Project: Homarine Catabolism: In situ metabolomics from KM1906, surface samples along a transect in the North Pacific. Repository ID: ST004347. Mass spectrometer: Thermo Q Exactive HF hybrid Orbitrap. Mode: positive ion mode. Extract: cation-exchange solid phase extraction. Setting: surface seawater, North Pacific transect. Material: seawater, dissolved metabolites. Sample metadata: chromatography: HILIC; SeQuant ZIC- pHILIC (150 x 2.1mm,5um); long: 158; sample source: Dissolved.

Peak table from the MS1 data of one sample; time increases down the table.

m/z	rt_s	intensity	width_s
226.107	558	4.4e4	41
719.058	558	3.8e4	10
741.099	558	3.2e4	11
208.061	558	2.6e4	20
343.006	558	2.5e4	10
284.055	558	2.4e4	18
213.094	558	2.2e4	40
721.055	558	2.0e4	8
177.044	558	1.7e4	6
718.984	558	1.7e4	11
448.051	558	1.6e4	6
97.017	559	1.0e5	24
318.939	559	2.5e4	14
345.003	559	2.4e4	11
520.356	559	2.3e4	31
313.983	559	2.1e4	7
340.348	559	1.9e4	25
179.041	559	1.6e4	7
183.996	559	1.6e4	7
230.085	560	1.9e4	62
707.076	560	1.9e4	9
182.081	560	1.8e4	17
283.072	561	3.3e4	31
149.035	561	2.5e4	12
210.040	561	2.1e4	12
104.024	561	2.1e4	9
293.056	561	2.0e4	18
378.906	561	1.9e4	21
136.062	561	1.6e4	17
745.093	561	1.6e4	9
156.984	562	4.1e4	24
720.981	562	2.8e4	15
174.994	562	2.6e4	28
191.999	562	2.6e4	14
141.030	563	2.6e4	13
220.030	563	2.4e4	16
179.045	563	2.1e4	14
356.280	563	1.8e4	70
174.113	563	1.7e4	79
288.156	563	1.7e4	7
416.216	563	1.7e4	9
139.112	563	1.6e4	42
292.036	564	9.1e4	38
222.076	564	1.7e4	15
458.847	565	2.4e4	34
260.055	566	4.4e4	25
182.045	566	3.5e4	15
258.076	566	2.4e4	36
254.824	566	2.3e4	28
198.113	566	1.8e4	23
115.051	567	5.2e4	20
146.000	567	4.6e4	14
214.943	567	1.9e4	27
244.118	568	5.3e4	94
138.907	568	4.8e4	30
96.922	568	3.4e4	19
147.997	568	1.8e4	12
96.033	568	1.7e4	26
136.076	568	1.6e4	10
233.872	568	1.5e4	11
232.061	569	8.8e4	40
349.994	569	4.8e4	33
351.991	569	4.0e4	31
121.975	569	3.7e4	15
205.993	569	2.4e4	31
143.082	569	2.4e4	41
269.056	569	1.7e4	25
173.092	569	1.6e4	9
196.865	570	3.5e4	30
198.862	570	3.4e4	30
407.953	570	2.5e4	27
246.076	570	1.9e4	21
110.060	570	1.8e4	161
217.061	571	2.2e4	25
436.343	571	1.6e4	22
140.959	572	8.3e4	17
140.904	572	4.2e4	19
133.061	572	2.1e4	21
218.045	572	2.0e4	15
165.066	572	1.8e4	18
183.102	572	1.7e4	15
227.281	572	1.6e4	10
340.349	573	2.1e4	9
311.066	573	1.7e4	9
230.916	573	2.4e4	100
336.862	573	2.3e4	9
261.144	573	1.9e4	53
98.061	573	1.8e4	51
390.964	573	1.7e4	14
247.129	573	1.6e4	13
320.056	573	1.6e4	12
151.112	574	2.1e4	57
166.086	574	2.1e4	21
73.040	574	1.6e4	9
276.895	575	3.4e4	10
148.097	575	2.7e4	20
353.936	575	2.0e4	9
357.099	575	1.6e4	9
227.278	576	1.9e4	30
117.103	576	1.8e4	27
134.081	577	3.7e4	18
111.017	579	2.0e4	14
147.081	579	1.7e4	22
242.045	580	3.7e4	43
106.075	580	1.9e4	74
166.975	580	1.7e4	6
212.033	581	3.5e4	43
399.109	581	2.3e4	43
151.062	582	4.3e4	14
201.087	582	1.6e4	12
167.045	583	6.1e4	19
224.092	583	1.9e4	9
145.097	583	1.8e4	43
214.984	584	2.4e4	71
160.097	584	2.3e4	61
151.097	584	2.0e4	64
245.064	584	1.9e4	12
193.134	584	1.8e4	86
111.081	584	1.7e4	16
187.144	585	3.7e4	21
105.034	585	2.3e4	51
117.066	585	1.8e4	39
92.071	585	1.7e4	33
160.181	585	1.6e4	9
126.053	586	3.0e4	13
189.027	586	2.8e4	15
162.984	586	2.6e4	63
314.147	586	1.8e4	66
207.028	586	1.7e4	6
213.036	587	9.4e4	14
256.059	587	2.6e4	33
247.049	587	2.5e4	14
149.035	587	2.1e4	13
479.865	587	1.8e4	44
105.068	587	1.6e4	69
146.980	588	7.8e4	342
188.128	588	2.0e4	27
152.046	589	1.1e5	15
162.113	589	5.9e4	21
107.061	589	2.9e4	7
223.960	589	2.8e4	17
128.057	589	2.3e4	14
102.055	589	2.1e4	23
166.054	589	2.0e4	14
357.099	589	1.7e4	6
188.027	589	1.7e4	25
96.056	590	4.8e4	13
120.056	590	3.6e4	16
85.051	590	3.3e4	11
69.045	590	3.2e4	9
253.028	590	2.6e4	16
97.051	590	2.1e4	10
125.082	590	1.7e4	65
353.936	590	1.7e4	22
109.076	590	1.6e4	61
188.092	590	2.5e4	19
266.101	590	2.2e4	23
63.027	590	1.9e4	10
115.076	590	1.8e4	67
166.975	590	1.7e4	42
136.047	592	3.7e4	16
400.974	592	3.7e4	16
138.066	592	2.6e4	76
224.113	592	2.6e4	18
178.123	592	2.4e4	91
153.077	592	1.9e4	69
213.094	592	1.5e4	49
196.061	592	4.2e4	15
227.278	592	2.1e4	28
73.040	592	1.8e4	8
132.066	592	1.8e4	24
144.081	592	1.6e4	33
422.956	593	2.4e4	16
84.081	593	1.6e4	16
143.045	594	3.4e4	14
179.064	594	1.8e4	31
198.149	594	1.6e4	17
182.045	595	2.5e4	19
340.349	595	1.7e4	9
259.072	596	2.7e4	15
122.081	596	1.6e4	29
113.060	597	1.6e4	16
129.066	598	1.3e5	17
169.122	598	2.4e4	144
146.118	598	2.1e4	14
128.107	598	1.9e4	88
131.082	598	1.8e4	18
436.343	598	1.6e4	10
100.040	599	1.7e4	28
343.154	599	1.6e4	41
170.045	599	1.6e4	15
476.891	599	1.6e4	9
206.045	600	2.0e4	13
420.332	601	2.2e4	118
223.036	601	2.1e4	14
291.069	601	1.7e4	51
236.149	602	5.9e4	15
216.066	602	3.2e4	38
226.035	602	1.8e4	36
284.295	602	1.6e4	13
680.481	602	1.6e4	11
291.965	602	1.6e4	10
297.973	603	1.6e4	14
136.039	604	6.5e4	12
250.051	604	5.0e4	71
208.061	604	4.3e4	28
249.185	604	1.9e4	15
316.954	604	1.6e4	8
239.026	605	2.1e4	16
170.154	605	1.6e4	77
487.080	605	1.6e4	12
116.107	606	1.0e5	53
108.045	606	2.6e4	16
102.067	606	1.7e4	24
164.971	606	1.7e4	9
299.067	606	1.6e4	15
257.037	606	2.2e4	15
246.076	606	2.0e4	41
216.159	606	1.7e4	18
140.143	606	1.7e4	46
66.035	607	1.9e4	29
294.076	608	1.7e4	13
140.082	609	2.5e4	82
122.072	609	1.7e4	36
205.068	611	2.5e4	22
384.359	611	1.7e4	7
104.107	612	5.5e4	29
182.048	612	2.2e4	53
117.103	612	1.9e4	34
340.348	612	1.9e4	6
210.076	613	4.2e4	37
77.039	613	3.2e4	60
195.077	613	3.2e4	16
222.950	613	2.1e4	21
212.056	613	1.7e4	19
200.092	613	1.6e4	18
245.056	614	3.6e4	21
159.076	614	3.3e4	15
212.212	614	1.7e4	26
246.099	614	1.6e4	20
129.102	614	1.6e4	23
204.053	615	1.2e5	73
98.061	615	1.9e4	28
160.982	615	1.8e4	20
304.248	616	1.9e4	125
162.076	617	4.0e4	16
163.936	617	1.5e4	10
367.072	618	2.1e4	17
274.932	618	1.9e4	11
140.107	618	1.8e4	27
171.102	619	1.7e4	21
416.374	619	1.5e4	10
90.056	620	8.6e4	19
194.045	620	4.3e4	17
315.947	620	3.0e4	18
210.930	620	1.6e4	34
155.045	620	1.6e4	17
159.065	620	1.6e4	13
253.946	620	1.5e4	10
141.955	621	4.4e4	18
257.056	621	2.7e4	29
122.007	621	1.9e4	67
134.081	622	4.6e4	18
130.134	622	1.6e4	32
196.975	624	2.4e4	64
574.853	624	2.0e4	18
161.129	624	1.7e4	11
313.996	625	4.2e4	123
183.040	625	3.0e4	16
270.040	625	2.2e4	14
479.865	625	2.0e4	69
211.048	625	1.8e4	22
310.071	626	2.6e4	32
390.964	626	2.0e4	59
314.147	626	1.9e4	64
125.038	626	1.6e4	55
113.060	626	1.6e4	14
223.038	627	3.6e4	16
107.967	627	3.5e4	113
366.373	627	1.6e4	14
198.128	628	2.1e4	33
116.082	628	1.7e4	6
226.035	628	1.6e4	17
120.066	629	6.6e4	21
242.045	629	4.5e4	16
156.991	629	2.9e4	72
240.065	629	2.7e4	14
375.887	629	2.2e4	32
164.029	629	2.0e4	7
366.109	629	1.8e4	23
220.925	629	1.7e4	10
151.112	629	1.6e4	17
140.126	629	1.6e4	7
335.978	630	4.2e4	79
245.021	630	4.1e4	15
208.935	630	3.4e4	86
354.099	630	3.2e4	54
203.103	630	3.2e4	32
291.994	630	1.8e4	16
115.087	630	1.7e4	83
340.348	630	1.7e4	26
117.103	630	1.6e4	12
234.134	630	1.6e4	36
294.952	631	1.0e5	172
267.002	631	5.5e4	13
189.123	631	2.2e4	16
198.149	631	1.8e4	8
107.061	631	1.7e4	7
291.069	631	1.6e4	17
140.107	631	1.6e4	52
84.045	631	1.5e4	7
398.913	631	1.5e4	18
176.092	632	6.2e4	21
200.968	632	2.2e4	85
254.004	632	1.8e4	16
97.051	632	1.8e4	7
322.867	632	1.7e4	20
238.107	632	1.5e4	11
358.201	633	1.9e4	74
132.102	634	1.1e5	58
382.130	634	2.8e4	42
92.071	634	1.9e4	39
369.135	634	1.6e4	67
183.161	635	3.1e4	68
128.071	635	1.9e4	9
249.185	635	1.5e4	22
108.081	635	2.4e4	13
274.894	635	2.0e4	52
207.040	635	1.8e4	21
250.129	636	1.7e4	27
179.045	636	1.7e4	17
124.039	637	1.1e5	18
140.034	637	8.8e4	21
269.044	637	2.9e4	16
158.081	637	1.9e4	160
102.055	637	1.8e4	33
109.076	637	1.8e4	15
300.977	637	1.8e4	36
274.932	637	1.7e4	8
112.040	638	4.2e4	18
211.071	638	1.6e4	25
212.212	638	1.6e4	22
73.040	640	2.0e4	22
106.972	640	1.8e4	37
353.936	640	1.7e4	34
170.045	640	1.6e4	10
141.066	641	3.5e4	15
135.055	642	3.6e4	20
131.051	642	2.3e4	13
279.975	642	2.1e4	14
184.061	642	1.6e4	22
392.960	642	1.6e4	66
232.061	643	3.6e4	34
210.040	643	2.4e4	13
125.096	643	1.7e4	80
252.144	644	5.2e4	19
129.041	644	2.8e4	12
71.050	644	1.6e4	118
214.004	645	5.9e4	15
60.058	645	5.1e4	134
132.043	645	3.4e4	15
357.098	645	1.8e4	53
256.059	645	1.7e4	10
100.040	646	1.8e4	45
89.108	647	1.0e5	185
171.074	647	3.9e4	14
147.074	647	2.2e4	15
152.128	647	1.6e4	28
215.038	648	3.2e4	17
250.047	648	2.3e4	10
249.013	648	1.8e4	15
136.076	648	1.5e4	15
325.033	649	2.1e4	13
257.056	649	2.0e4	20
154.025	649	1.9e4	15
227.273	649	1.8e4	66
189.985	649	1.8e4	11
274.932	649	1.7e4	5
204.123	649	1.7e4	14
193.053	650	1.3e5	17
156.077	650	7.8e4	26
369.958	650	2.2e4	14
529.928	650	1.8e4	15
176.007	650	1.8e4	14
222.113	650	1.6e4	14
179.056	651	3.3e4	21
208.061	651	2.0e4	14
113.060	651	1.8e4	5
159.065	651	1.7e4	37
201.087	651	1.6e4	8
179.074	654	9.3e4	14
94.078	654	8.1e4	17
171.051	654	4.6e4	18
94.042	654	1.9e4	17
140.037	654	1.7e4	89
343.054	655	4.0e4	18
556.843	655	2.6e4	33
356.280	655	2.1e4	30
162.076	655	2.0e4	24
112.095	655	1.7e4	36
